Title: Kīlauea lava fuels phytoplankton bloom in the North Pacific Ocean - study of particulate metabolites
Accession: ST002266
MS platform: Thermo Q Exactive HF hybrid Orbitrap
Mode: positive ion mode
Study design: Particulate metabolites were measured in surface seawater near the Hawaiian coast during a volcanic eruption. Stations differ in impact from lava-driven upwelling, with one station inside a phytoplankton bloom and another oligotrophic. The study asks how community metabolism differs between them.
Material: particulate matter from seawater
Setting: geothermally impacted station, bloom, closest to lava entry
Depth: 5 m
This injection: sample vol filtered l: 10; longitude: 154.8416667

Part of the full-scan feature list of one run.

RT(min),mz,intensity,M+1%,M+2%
0.86,137.0019,6.4e4,-,-
0.87,246.0973,8.6e5,10,-
0.87,146.0924,5.0e5,-,-
0.87,268.0793,2.6e5,-,-
0.87,181.0718,1.0e5,-,-
0.87,205.0894,3.2e5,-,-
0.87,228.0979,2.1e5,-,-
0.87,250.0799,1.7e5,-,-
0.87,177.0580,1.4e5,-,-
0.87,106.0655,8.3e4,-,-
0.87,213.0774,7.8e4,-,-
0.88,190.1439,6.1e5,-,-
0.88,303.1552,4.4e5,-,-
0.88,125.0791,3.7e5,-,-
0.88,105.0037,2.2e5,-,-
0.88,97.0844,2.0e5,-,-
0.88,113.0601,1.8e5,-,-
0.88,189.0734,1.5e5,-,-
0.88,148.0275,1.1e5,-,-
0.88,179.9812,9.1e4,-,-
0.88,197.9921,8.7e4,-,-
0.88,140.5338,8.5e4,-,-
0.88,172.1332,5.7e5,-,-
0.88,307.0834,5.1e5,-,-
0.88,102.9707,4.7e5,-,-
0.88,120.0238,4.2e5,-,-
0.88,332.0757,3.2e5,-,-
0.88,143.0452,2.8e5,-,-
0.88,262.8880,2.3e5,-,-
0.88,219.1340,2.2e5,-,-
0.88,101.0602,2.2e5,-,-
0.88,282.1198,2.1e5,-,-
0.88,120.9811,1.9e5,-,-
0.88,228.1344,1.9e5,-,-
0.88,180.1237,1.2e5,-,-
0.88,176.0659,1.2e5,-,-
0.88,238.0673,9.3e4,-,-
0.89,189.0759,5.0e5,-,-
0.89,182.1177,4.3e5,-,-
0.89,271.1290,4.2e5,-,-
0.89,348.0706,3.3e5,-,-
0.89,97.0765,2.9e5,-,-
0.89,260.1970,2.7e5,-,-
0.89,243.5925,2.6e5,-,-
0.89,208.6346,1.5e5,-,-
0.89,99.0445,1.5e5,-,-
0.89,195.9588,7.4e4,-,-
0.89,182.0674,6.0e5,-,-
0.89,158.1540,4.9e5,-,-
0.89,101.1078,3.8e5,-,-
0.89,184.1333,3.4e5,-,-
0.89,210.1238,2.9e5,-,-
0.89,213.1235,2.8e5,-,-
0.89,285.0883,2.5e5,-,-
0.89,180.0881,1.8e5,-,-
0.89,242.1500,1.8e5,-,-
0.89,316.1005,1.8e5,-,-
0.90,194.1289,5.3e5,-,-
0.90,137.0588,4.5e5,-,-
0.90,221.0843,3.8e5,-,-
0.90,214.0647,2.7e5,-,-
0.90,101.0268,2.7e5,-,-
0.90,180.1363,1.9e5,-,-
0.90,229.1548,1.9e5,-,-
0.90,260.9458,1.3e5,-,-
0.90,122.0334,1.2e5,-,-
0.90,232.9803,1.2e5,-,-
0.90,110.0604,1.1e5,-,-
0.90,288.1668,1.1e5,-,-
0.90,262.9430,1.0e5,-,-
0.90,232.0605,8.5e5,-,-
0.90,209.0446,6.6e5,-,-
0.90,202.1802,6.5e5,-,-
0.90,191.0339,5.9e5,-,-
0.90,244.0136,3.9e5,-,-
0.90,246.9636,3.7e5,-,-
0.90,308.9543,3.3e5,-,-
0.90,267.0802,2.6e5,-,-
0.90,116.0529,2.5e5,-,-
0.90,179.0165,2.1e5,-,-
0.90,311.0567,2.1e5,-,-
0.90,263.0553,2.0e5,-,-
0.90,283.0578,1.9e5,-,-
0.90,306.0044,1.8e5,-,-
0.90,224.9817,1.8e5,-,-
0.90,286.9724,1.7e5,-,-
0.90,239.0339,1.7e5,-,-
0.90,330.9362,1.7e5,-,-
0.90,218.1388,1.6e5,-,-
0.90,289.0621,1.6e5,-,-
0.90,308.1068,1.5e5,-,-
0.90,185.0488,1.5e5,-,-
0.90,307.0316,1.5e5,-,-
0.90,248.9606,1.5e5,-,-
0.90,250.6002,1.5e5,-,-
0.90,254.0425,1.4e5,-,-
0.90,259.9912,1.4e5,-,-
0.90,125.5526,1.3e5,-,-
0.90,188.0526,1.3e5,-,-
0.90,119.0359,1.3e5,-,-
